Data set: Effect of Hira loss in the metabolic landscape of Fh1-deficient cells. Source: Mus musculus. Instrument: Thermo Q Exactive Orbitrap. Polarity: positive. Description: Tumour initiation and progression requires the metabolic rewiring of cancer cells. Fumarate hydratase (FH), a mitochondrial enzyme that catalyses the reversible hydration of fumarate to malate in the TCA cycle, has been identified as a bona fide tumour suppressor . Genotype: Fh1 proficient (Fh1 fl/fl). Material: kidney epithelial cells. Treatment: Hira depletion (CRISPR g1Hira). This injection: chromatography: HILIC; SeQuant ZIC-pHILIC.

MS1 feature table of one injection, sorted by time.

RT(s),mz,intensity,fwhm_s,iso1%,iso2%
1044,617.947,2.9e5,12,-,-
1045,186.912,2.6e5,32,-,-
1047,112.112,4.0e5,99,-,-
1050,129.139,1.6e6,133,-,-
1052,88.076,1.6e6,6,-,-
1052,247.166,3.6e5,139,-,-
1052,212.075,2.8e5,9,-,-
1053,212.081,5.6e5,34,-,-
1054,98.983,7.2e5,175,-,-
1056,83.060,2.9e6,25,-,-
1056,144.982,2.2e6,56,5,47
1056,124.087,2.2e6,13,-,-
1056,136.112,2.1e6,86,-,-
1056,184.073,2.1e6,66,-,-
1056,102.128,1.9e6,68,-,-
1056,74.097,1.8e6,46,-,-
1056,114.091,1.6e6,141,7,-
1056,143.081,1.4e6,129,9,-
1056,212.087,1.3e6,59,-,-
1056,111.117,1.1e6,187,-,-
1056,215.094,9.5e5,58,13,-
1056,113.071,8.8e5,167,-,-
1056,88.112,8.5e5,130,-,-
1056,276.195,8.1e5,64,29,-
1056,147.076,5.2e5,52,-,-
1056,92.071,4.4e5,59,-,-
1056,156.077,3.7e5,62,-,-
1056,100.112,3.5e5,38,-,-
1056,126.103,3.1e5,73,-,-
1056,130.050,2.8e5,63,-,-
1056,139.050,2.7e5,27,-,-
1056,99.055,2.6e5,38,-,-
1056,122.081,2.5e5,67,-,-
1057,236.073,1.3e6,56,-,-
1057,129.066,4.0e5,69,-,-
1057,300.645,3.5e5,33,-,-
1057,158.081,2.9e5,66,-,-
1058,370.233,2.4e5,64,-,-
1059,136.062,4.5e5,69,-,-
1059,183.078,3.2e5,40,-,-
1060,212.077,3.1e5,43,-,-
1060,236.081,2.5e5,50,-,-
1060,147.162,2.4e5,101,-,-
1061,461.138,7.5e5,53,-,-
1061,353.207,3.2e5,62,-,-
1063,128.082,3.2e5,67,-,-
1065,275.103,7.2e5,59,-,-
1065,462.145,3.0e5,53,-,-
1066,399.144,2.6e5,27,-,-
1069,406.189,4.9e5,39,-,-
1069,365.206,3.8e5,60,-,-
1069,156.138,2.7e5,73,-,-
1069,710.077,2.5e5,4,-,-
1069,706.224,2.4e5,13,-,-
1070,231.133,3.0e5,71,-,-
1070,207.124,2.9e5,87,-,-
1070,168.113,2.5e5,124,-,-
1071,124.087,1.8e6,11,-,-
1071,114.066,3.4e5,60,-,-
1072,656.251,8.1e5,30,-,-
1072,165.113,3.0e5,134,-,-
1073,405.199,8.8e5,63,25,-
1073,212.109,5.9e5,59,-,-
1073,357.252,3.4e5,34,-,-
1073,358.049,3.1e5,56,-,-
1075,146.980,8.3e5,40,-,-
1075,313.175,4.1e5,65,-,-
1075,382.200,2.4e5,31,-,-
1076,213.094,1.0e6,62,-,-
1076,372.065,5.2e5,58,-,-
1076,216.066,4.7e5,52,-,-
1076,195.088,4.1e5,51,-,-
1077,270.148,6.8e5,50,-,-
1077,339.620,5.5e5,37,33,-
1077,657.254,2.4e5,17,-,-
1078,212.084,1.5e6,59,-,-
1078,423.182,1.1e6,27,18,-
1078,323.174,4.3e5,39,-,-
1078,291.640,2.6e5,15,-,-
1078,360.047,2.5e5,58,-,-
1078,196.080,2.5e5,26,-,-
1079,190.107,4.6e5,56,-,-
1080,83.060,1.9e6,7,-,-
1080,88.076,1.6e6,8,-,-
1080,90.091,1.4e6,18,-,-
1080,212.103,1.1e6,53,-,-
1080,139.050,2.9e5,21,-,-
1080,428.275,2.5e5,41,-,-
1082,315.158,4.9e5,32,-,-
1082,374.062,4.4e5,59,-,-
1083,124.087,1.9e6,11,-,-
1084,166.097,2.0e6,132,-,-
1084,158.165,7.4e5,58,-,-
1084,157.170,6.2e5,74,-,-
1084,308.091,3.7e5,69,-,-
1084,125.107,2.7e5,64,-,-
1084,288.144,2.4e5,59,-,-
1085,213.123,3.2e5,151,-,-
1099,386.056,8.9e5,30,-,-
1103,442.265,7.6e5,27,-,-
1104,124.087,1.6e6,23,-,-
1107,388.053,8.3e5,30,-,-
1107,390.050,2.8e5,28,-,-
1110,253.133,1.4e6,36,11,6
1114,90.091,1.9e6,7,-,-
1115,136.112,2.1e6,105,-,-
1116,272.141,3.0e5,34,-,-
1118,83.060,2.1e6,11,-,-
1118,90.091,1.3e6,21,-,-
1118,123.040,3.6e5,215,-,-
1122,482.231,1.1e6,20,17,-
1123,83.060,1.9e6,13,-,-
1123,88.076,1.6e6,21,-,-
1124,175.119,3.6e5,53,-,-
1124,92.071,2.5e5,67,-,-
1125,113.090,3.8e5,70,-,-
1127,74.097,1.4e6,21,-,-
1129,212.078,4.1e5,35,-,-
1129,156.077,3.1e5,50,-,-
1130,357.252,3.2e5,35,-,-
1134,252.048,3.9e5,66,-,-
1134,406.690,2.6e5,5,-,-
1136,139.050,2.6e5,20,-,-
1137,86.060,5.3e5,86,-,-
1137,140.011,2.9e5,58,-,-
1138,339.620,6.6e5,47,-,-
1138,360.047,2.5e5,66,-,-
1140,243.137,2.4e5,61,-,-
1141,212.084,1.8e6,28,-,-
1141,102.128,1.5e6,61,-,-
1141,212.081,8.0e5,22,-,-
1142,88.076,2.0e6,12,3,-
1142,90.091,1.8e6,8,6,-
1142,124.087,1.6e6,84,-,-
1142,236.073,1.1e6,83,-,-
1142,139.018,3.4e5,182,-,-
1142,128.082,2.8e5,71,-,-
1142,90.055,2.6e5,97,-,-
1142,161.092,2.5e5,53,-,-
1142,86.096,2.5e5,15,-,-
1142,102.055,2.5e5,70,-,-
1144,406.189,5.0e5,64,-,-
1144,358.050,3.1e5,65,-,-
1144,399.144,2.8e5,50,-,-
1146,83.060,2.1e6,26,7,-
1146,144.982,1.3e6,34,-,-
1146,251.054,3.8e5,38,-,-
1146,100.076,3.5e5,67,-,-
1147,74.097,1.4e6,28,4,-
1147,372.065,6.1e5,79,-,-
1147,461.138,4.9e5,66,-,-
1148,213.094,1.1e6,41,-,-
1148,275.103,6.1e5,84,-,-
1148,164.067,3.3e5,189,-,-
1149,198.124,3.9e5,65,-,-
1154,95.060,2.9e6,8,-,-
1154,270.148,1.5e6,64,13,-
1155,656.251,2.1e6,54,-,-
1155,235.080,1.9e6,80,-,-
1155,315.158,1.2e6,69,-,-
1160,88.076,1.4e6,18,-,-
1162,83.060,1.5e6,26,-,-
1162,447.159,4.4e5,66,-,-
1164,98.983,3.5e5,5,-,-
1167,257.152,9.3e5,61,-,-
1168,425.177,3.5e5,64,-,-
1168,212.072,2.7e5,24,-,-
1169,323.174,8.4e5,65,15,-
1169,216.066,5.4e5,82,-,-
1169,187.127,2.6e5,174,-,-
1169,212.115,2.6e5,44,-,-
1173,88.076,1.3e6,17,-,-
1173,374.062,6.3e5,74,-,-
1173,657.254,6.2e5,52,-,-
1173,428.275,3.5e5,27,-,-
1173,658.248,3.0e5,47,-,-
1176,382.200,9.7e5,65,-,-
1180,104.071,2.7e6,14,-,-
1185,102.128,1.1e6,22,9,-
1188,193.095,5.6e5,46,-,-
1188,344.227,2.8e5,106,-,-
1196,112.087,2.4e6,8,-,-
1212,280.121,2.6e5,30,-,-
1220,212.079,5.7e5,44,-,-
1221,101.071,1.2e6,5,-,-
1222,102.128,9.0e5,7,-,-
1225,168.069,2.7e5,13,-,-
1228,102.128,1.2e6,6,10,-
1228,382.200,9.1e5,22,20,-
1230,372.065,5.7e5,39,-,-
1230,149.117,3.3e5,96,-,-
1231,214.099,2.6e6,63,-,-
1231,136.112,2.6e6,118,13,-
1231,270.148,1.5e6,15,11,-
1231,656.251,1.3e6,17,-,-
1231,143.040,1.2e6,104,-,-
1231,257.152,8.0e5,14,-,-
1231,323.174,6.6e5,32,-,-
1231,120.065,5.9e5,89,-,-
1231,144.065,5.6e5,105,-,-
